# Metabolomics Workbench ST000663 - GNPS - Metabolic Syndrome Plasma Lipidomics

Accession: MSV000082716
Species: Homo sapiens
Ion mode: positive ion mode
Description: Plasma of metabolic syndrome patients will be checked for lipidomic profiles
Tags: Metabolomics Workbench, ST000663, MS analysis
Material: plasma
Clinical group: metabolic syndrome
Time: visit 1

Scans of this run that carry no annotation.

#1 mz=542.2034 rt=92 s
<mz>102.1295 223.0508 308.0089 335.1711 362.1073 439.1911 483.2257 483.2427 486.1467 505.4501 542.2051</mz>
<intensity>4 4 15 5 8 6 9 8 49 3 100</intensity>

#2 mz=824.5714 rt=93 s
<mz>104.1081 133.0863 177.1117 184.0718 185.0765 186.0786 221.1411 261.2204 265.1747 289.2500 305.2461 331.2629 349.2668 414.3170 479.3291 480.3277 496.3398 497.3434 498.3450 502.5905 534.2765 545.3432 764.4945 794.4614 807.5486 807.5861 824.5718</mz>
<intensity>1 1 1 3 1 1 1 2 1 1 2 1 1 1 2 1 28 49 38 1 1 1 2 2 9 1 100</intensity>

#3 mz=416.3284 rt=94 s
<mz>57.0691 71.0870 88.1153 89.0589 90.0578 91.0626 93.0707 119.0859 121.0644 122.0665 123.0726 133.0842 134.0893 135.0868 165.0891 166.0902 167.0950 171.1164 177.1137 183.0951 199.0739 209.1148 210.1170 229.1386 248.2068 249.2153 271.1445 271.1600 272.1566 273.1602 291.2356 299.1612 398.3067 399.2516 399.2995 416.3250</mz>
<intensity>2 4 2 4 2 3 3 3 11 10 2 7 3 2 9 7 6 5 2 3 2 3 2 2 5 4 5 5 38 42 5 2 4 4 100 67</intensity>

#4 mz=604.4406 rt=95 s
<mz>85.1014 89.0600 104.1032 121.0648 133.0845 147.0792 149.0981 165.0891 175.1018 177.1044 177.1152 184.0740 191.1052 211.1287 221.1390 253.1509 255.1599 261.2213 265.1662 305.2453 305.2657 315.1771 349.2722 447.2520 447.2831 455.3543 528.3637 543.3878 546.3571 587.4147 602.5242 604.4365</mz>
<intensity>1 1 1 1 4 1 1 1 1 1 2 2 1 1 1 2 2 5 1 7 1 1 3 4 1 1 1 1 16 26 1 100</intensity>

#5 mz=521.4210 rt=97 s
<mz>60.0816 104.1084 124.9998 147.1154 184.0710 185.0758 195.0391 223.1753 263.2432 315.2929 375.3672 391.3722 461.2494 462.2509 462.2718 465.1698 467.3801 503.3205 503.3493 503.3883 503.4131 504.3123 521.4205</mz>
<intensity>3 17 3 4 70 21 4 7 4 4 10 3 10 21 8 5 10 6 6 6 25 4 100</intensity>

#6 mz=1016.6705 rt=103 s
<mz>104.1067 184.0735 459.2509 460.2480 485.2699 496.3400 497.3481 498.3392 502.3374 502.3643 504.3466 510.3561 518.3214 519.3323 520.3279 522.3561 522.3893 523.3632 524.3715 540.1466 544.3329 545.3481 546.3428 563.4366 570.3523 768.9942 775.9764 788.9985 955.5491 980.6083 1016.6678</mz>
<intensity>2 2 1 1 1 14 4 1 1 1 1 1 6 3 2 13 1 3 1 1 10 2 2 1 1 1 1 1 1 2 100</intensity>

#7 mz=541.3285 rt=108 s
<mz>104.1071 124.9983 162.9472 184.0737 240.0999 260.9314 321.2092 339.2231 339.2880 393.1601 441.2003 445.1983 445.2164 445.2713 457.2049 475.2260 489.7629 499.1989 501.2162 504.2789 504.3451 511.7934 523.3477 523.4123 523.4349 524.3168 524.4347 539.6007 541.3290</mz>
<intensity>11 1 2 2 2 1 3 1 2 1 1 1 1 2 4 1 1 1 1 3 14 6 1 1 1 1 1 1 100</intensity>

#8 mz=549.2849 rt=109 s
<mz>59.0626 86.0980 104.1086 119.0840 124.9985 133.0647 163.0174 169.9101 183.0451 184.0717 195.9325 236.9914 251.9668 255.9454 279.1201 297.0284 297.1330 336.1947 339.2855 354.1858 445.2690 485.2681 504.3466 505.3538 519.2234 519.2526 519.2722 522.3411 549.2816</mz>
<intensity>17 5 13 2 1 6 1 2 3 18 3 2 5 1 1 3 3 10 5 5 2 10 34 6 5 9 3 2 100</intensity>

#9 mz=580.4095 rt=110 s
<mz>104.1083 184.0730 457.2042 504.3411 522.3535 539.1357 580.4066</mz>
<intensity>3 15 1 7 100 1 11</intensity>

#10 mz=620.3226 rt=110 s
<mz>86.0986 104.1074 162.9430 184.0728 236.9769 308.0876 309.0892 319.1855 321.2125 339.2241 441.2036 445.2025 457.1780 457.2041 459.2227 465.1681 475.2137 501.2314 504.2734 504.3064 522.3553 560.2986 561.2278 603.2612 618.3373 620.3228</mz>
<intensity>1 7 2 7 1 1 1 1 4 1 1 4 1 3 2 1 4 5 11 1 3 14 1 1 1 100</intensity>

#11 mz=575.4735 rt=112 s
<mz>81.0680 119.0872 120.0880 139.1132 173.1504 184.0672 185.1107 209.1541 277.2156 279.2289 281.2301 291.2287 302.1353 321.2504 373.3587 389.3389 401.3394 404.2275 413.3504 427.3567 429.3365 435.3429 445.3476 445.3678 447.3513 451.3482 461.3594 463.3356 521.4470 539.4463 540.4001 557.3783 557.4601 558.2877 558.3177 558.4030</mz>
<intensity>4 4 5 4 4 3 5 8 6 16 5 6 4 5 4 5 9 5 5 5 3 4 3 4 6 4 16 7 10 10 12 6 100 8 14 16</intensity>

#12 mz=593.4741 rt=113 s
<mz>81.0701 102.1277 123.1161 159.1191 275.1976 277.2098 279.2326 280.2342 295.2355 375.2695 389.3492 391.3531 403.3507 413.3442 419.3505 435.1693 435.3488 445.3816 461.3639 463.3697 475.3640 521.4412 533.2453 533.3106 533.3453 539.4261 539.4359 539.4572 540.4477 551.3612 557.4619 558.4628 575.4664 576.4579 576.4769 593.4661</mz>
<intensity>3 3 4 3 4 5 17 9 4 4 4 7 7 3 5 4 12 3 12 6 5 4 9 3 25 3 3 9 4 7 63 41 100 4 10 87</intensity>

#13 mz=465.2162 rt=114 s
<mz>83.0559 113.0009 117.0063 117.0682 119.0785 119.0887 129.0694 131.0832 135.0217 147.0173 149.0470 165.0300 165.0462 167.0633 195.0427 197.0709 205.1048 207.1201 213.0482 220.1236 222.1392 223.1482 225.0632 235.1467 237.1652 249.1652 259.0135 281.1012 299.1192 313.1393 331.1452 377.1018 429.3391 447.3360</mz>
<intensity>2 3 6 3 2 9 2 6 1 1 1 1 5 8 4 10 6 3 4 33 2 14 4 100 33 2 8 11 7 7 53 4 2 9</intensity>

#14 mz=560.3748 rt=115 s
<mz>95.0816 104.1056 161.9946 165.0362 209.1154 245.2189 246.2302 265.2464 281.2456 282.2513 283.2490 290.0726 299.2571 300.2649 301.2662 305.2475 308.0896 317.2661 318.2697 319.2710 354.0478 354.0623 417.3089 419.3115 440.1473 500.2665 501.2354 501.2562 504.2776 507.4517 524.4478 525.3707 525.4219 543.3015 543.3796 543.4319</mz>
<intensity>15 38 34 24 12 13 13 22 54 32 17 31 29 12 21 30 100 45 25 18 91 24 35 97 14 31 68 18 15 19 13 20 46 16 31 45</intensity>

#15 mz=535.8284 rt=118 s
<mz>93.0645 104.1052 119.0795 162.9430 237.1586 277.2144 295.2268 327.2716 473.2518 473.2810 475.2628 476.2814 499.3681 504.3382 504.3723 505.7829 517.3911 517.4200 535.8350</mz>
<intensity>7 23 4 14 6 100 81 7 16 24 12 52 16 75 25 25 17 42 85</intensity>

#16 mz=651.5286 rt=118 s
<mz>59.0627 163.1102 184.0737 185.0704 467.1709 510.3528 511.3521 511.3690 549.3198 578.2659 595.2586 634.3575 651.5286</mz>
<intensity>19 2 24 15 7 9 4 18 10 2 17 6 100</intensity>

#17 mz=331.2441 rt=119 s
<mz>91.0532 91.0612 92.0582 97.0685 98.9846 98.9905 124.1255 149.0228 150.0260 205.0990 206.0814 220.1188 235.1514 271.2443 277.2174 295.2104 295.2323 296.2359 314.1476</mz>
<intensity>19 33 22 7 3 10 7 76 57 38 9 77 100 11 33 17 6 28 59</intensity>

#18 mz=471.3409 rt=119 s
<mz>119.0809 283.0418 291.2211 302.2232 418.3387 441.2360 471.3388</mz>
<intensity>1 5 6 5 8 2 100</intensity>

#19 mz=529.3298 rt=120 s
<mz>86.0981 86.1109 104.1075 124.9965 162.9483 163.0134 184.0701 203.0475 236.9891 240.0960 272.9240 296.0561 309.2082 316.9486 327.2169 327.2843 336.6534 346.0324 366.1862 376.0199 409.1646 433.2123 433.2700 445.1977 445.2159 463.2273 469.2816 470.2885 473.1188 473.1479 487.2425 489.2203 492.2715 492.3438 499.7956 529.3287</mz>
<intensity>3 1 14 1 4 1 3 2 1 1 1 1 2 4 1 4 1 2 1 1 1 2 4 3 1 1 1 5 2 1 1 1 7 23 14 100</intensity>

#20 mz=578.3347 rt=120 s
<mz>59.0623 88.1131 104.1109 119.0831 183.0403 184.0707 184.0805 338.1324 393.0770 435.1721 449.1427 457.1918 457.2125 491.2398 510.3344 510.3573 518.2332 529.3443 533.2887 559.4689 561.2741 578.3355</mz>
<intensity>1 27 1 4 1 2 2 1 2 3 10 4 2 4 3 3 4 8 3 2 6 100</intensity>

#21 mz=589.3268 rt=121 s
<mz>59.0609 250.1676 381.1784 465.1807 465.2181 485.1877 553.4547 589.3235</mz>
<intensity>4 5 2 3 4 13 2 100</intensity>

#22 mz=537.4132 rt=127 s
<mz>104.1074 119.0816 157.0145 172.1182 184.0735 185.0655 234.2248 235.1426 236.1533 237.1455 277.2132 279.2331 282.0466 295.2225 348.3031 354.3105 435.1810 436.1620 436.1806 457.1727 458.1697 466.3588 495.1970 502.2302 502.3939 504.1138 520.1289 520.3076 520.3987 537.4139</mz>
<intensity>56 7 8 4 93 28 5 19 5 5 52 21 37 5 18 18 26 7 29 7 27 7 21 14 74 14 21 14 100 79</intensity>

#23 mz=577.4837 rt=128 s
<mz>69.0336 88.1125 89.1158 119.0850 120.0890 129.0558 133.0648 134.0645 135.0820 139.1060 244.0995 253.1587 263.1266 264.1324 279.1210 279.2378 307.1197 308.1275 397.2033 398.1977 411.1703 411.1967 412.1864 434.1644 456.1849 517.2441 531.2705 532.2770 532.3881 559.4529 575.4651 575.5295 577.4921</mz>
<intensity>2 48 13 34 14 2 10 4 2 2 2 3 9 8 3 2 4 3 6 8 5 4 5 3 4 3 11 100 2 4 2 2 6</intensity>

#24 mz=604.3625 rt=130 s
<mz>73.0788 74.0971 119.0923 184.0822 307.1157 397.1930 433.1435 445.7661 487.2993 531.2673 544.2193 546.3367 546.3619 587.3014 587.3503 604.3610</mz>
<intensity>1 12 6 2 2 4 2 3 1 7 4 1 5 4 4 100</intensity>

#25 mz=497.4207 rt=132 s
<mz>86.0973 104.1085 133.0960 135.1202 161.1315 181.1521 181.1615 184.0729 185.0765 199.1682 217.1705 217.1985 274.1905 283.1748 284.1817 295.1895 314.2815 377.1966 395.0707 395.1991 395.2117 437.1936 437.2065 437.2310 443.3940 443.4157 444.3656 455.2043 455.2203 455.2431 461.4060 462.3676 479.3271 479.3895 495.7708 497.4161</mz>
<intensity>7 20 3 6 3 2 4 40 19 6 2 7 7 6 3 3 4 100 4 8 21 6 35 5 27 4 10 9 23 5 24 4 12 17 2 27</intensity>

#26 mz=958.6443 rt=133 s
<mz>428.3730 487.2616 524.3701 532.3641 546.3449 547.3629 554.2657 701.9335 702.1533 702.3364 702.4619 733.9799 818.5919 829.5226 898.5042 898.5411 916.6144 958.6359</mz>
<intensity>100 2 4 1 6 1 3 2 1 10 2 1 2 2 2 8 2 18</intensity>

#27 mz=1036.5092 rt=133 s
<mz>119.0860 235.1477 263.1280 307.1142 397.1997 411.1826 488.2794 489.2099 506.3643 524.3811 531.2750 531.3762 546.3564 547.2740 547.3513 548.3029 1000.6213 1018.5587 1036.5201</mz>
<intensity>3 2 5 1 8 5 1 2 1 2 100 1 1 2 1 43 1 1 35</intensity>

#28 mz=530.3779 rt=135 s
<mz>86.0981 104.1082 131.0078 274.2751 285.2737 291.2846 341.3048 347.3141 427.2733 471.2993 528.6747 530.3771</mz>
<intensity>1 1 1 1 1 1 13 5 1 40 1 100</intensity>

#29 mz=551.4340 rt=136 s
<mz>104.1081 107.0927 118.0713 119.0853 120.0881 121.0877 131.0858 133.0644 134.0663 135.0812 136.0854 184.0698 199.1122 208.1179 236.1466 237.1645 238.1669 273.1236 279.1221 280.1331 295.1964 297.1309 298.1472 309.1304 310.1351 313.2049 331.2222 399.2108 400.2133 414.1975 439.1297 491.3289 533.2844 534.2892 549.6503 551.4338</mz>
<intensity>2 2 1 29 11 2 2 11 5 1 3 5 1 3 1 18 18 2 7 2 72 8 9 10 8 36 6 2 3 8 1 3 7 100 4 47</intensity>

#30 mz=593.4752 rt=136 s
<mz>81.0750 110.1058 119.0875 121.1027 123.1150 135.1137 245.2311 277.2235 279.2304 280.2331 291.2292 295.2006 297.2317 313.2024 314.2125 337.2432 373.2967 389.3535 390.3442 403.3694 461.3654 462.3693 533.3221 533.3564 539.4277 540.3967 540.4443 540.4607 551.4193 557.4626 558.4556 558.4915 575.4627 575.4917 576.4669 593.4713</mz>
<intensity>1 1 1 1 1 1 1 2 9 1 2 8 2 2 3 1 2 1 2 6 3 2 1 7 6 1 1 2 2 16 29 2 21 3 21 100</intensity>

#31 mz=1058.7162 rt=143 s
<mz>104.1079 524.3699 525.3759 526.3786 546.3510 797.0340 1047.7301 1058.7170</mz>
<intensity>1 7 4 2 2 1 10 100</intensity>

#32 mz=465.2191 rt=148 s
<mz>119.0833 167.0613 197.0769 205.1121 207.1119 220.1227 222.1360 223.1473 225.0688 235.1467 237.1638 281.1078 299.1167 313.1304 313.1466 331.1458 429.3190 430.0767 465.2191</mz>
<intensity>9 4 2 5 2 48 1 16 24 100 24 30 7 3 7 66 14 7 14</intensity>

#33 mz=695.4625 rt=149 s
<mz>104.1101 184.0775 184.0957 341.3062 355.1947 355.2107 413.2594 413.2698 487.2690 506.3606 553.8276 554.3384 580.5276 580.5863 598.4907 605.1868 633.4452 633.4819 634.4395 635.2414 635.3606 635.4487 635.4930 636.4390 660.4089 664.2662 677.4210 677.4661 678.3047</mz>
<intensity>6 9 3 6 2 2 15 3 15 3 5 41 14 6 3 3 28 2 3 10 3 100 9 7 7 3 7 3 12</intensity>

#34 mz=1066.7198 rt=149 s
<mz>104.1041 482.3227 487.3040 502.2815 504.3087 524.3628 524.3814 525.3782 527.3841 530.3915 538.3959 546.3483 547.3604 548.3719 572.3622 572.3909 617.4786 618.4714 783.5331 783.9855 784.0349 784.3610 784.4940 945.5087 1006.5467 1006.5933 1006.6429 1006.6845 1030.6041 1043.5929 1043.6359 1048.5187 1048.5911 1048.6868 1066.7133</mz>
<intensity>1 7 7 2 15 20 7 2 3 7 6 63 10 12 4 1 1 3 4 12 4 6 9 4 4 9 3 12 4 3 25 4 9 16 100</intensity>

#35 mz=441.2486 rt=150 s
<mz>321.2094 339.2194 357.2357 381.2299 399.2448</mz>
<intensity>100 28 2 16 2</intensity>

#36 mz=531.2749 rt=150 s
<mz>83.0467 104.1078 119.0849 119.9532 129.0516 133.0633 161.0187 235.1523 243.1248 263.1283 291.2820 348.3144 397.1985 411.1592 411.1712 428.2857 471.3069 472.2873 472.3093 531.2773</mz>
<intensity>4 3 59 2 4 14 3 11 5 5 4 3 2 11 7 2 16 10 21 100</intensity>

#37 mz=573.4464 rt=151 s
<mz>97.1086 104.1087 105.1110 133.1072 137.1272 146.9821 243.1953 245.9022 357.3109 367.3055 368.3259 385.3391 385.3550 469.2821 492.2184 513.1690 513.2922 513.3108 514.3025 514.3334 535.2455 537.4234 555.4362 555.4550 556.3478 556.4576 573.4482</mz>
<intensity>1 6 2 1 1 1 1 1 1 2 3 1 3 1 2 4 3 6 41 1 3 2 9 4 2 2 100</intensity>

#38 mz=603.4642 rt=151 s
<mz>262.0448 320.1836 321.2095 321.2704 322.8610 323.2753 339.2204 342.8449 395.1869 437.1907 455.2032 457.2048 462.2748 483.2000 499.1935 542.2290 543.3914 601.4858 603.4670</mz>
<intensity>1 2 100 1 1 2 30 1 2 5 3 2 2 2 2 2 3 1 77</intensity>

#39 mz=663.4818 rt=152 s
<mz>184.0730 185.0773 321.2099 339.2201 381.2366 522.3253 603.3146 603.4651</mz>
<intensity>1 1 100 29 6 2 3 93</intensity>

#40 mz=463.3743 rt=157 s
<mz>83.0886 163.1056 165.0919 176.0763 177.1041 179.1025 205.1192 207.0266 219.1372 403.2148 403.2251 427.3537 445.3520 445.3729 446.1163 463.3727</mz>
<intensity>1 1 33 3 14 8 2 3 7 18 5 100 2 7 22 10</intensity>
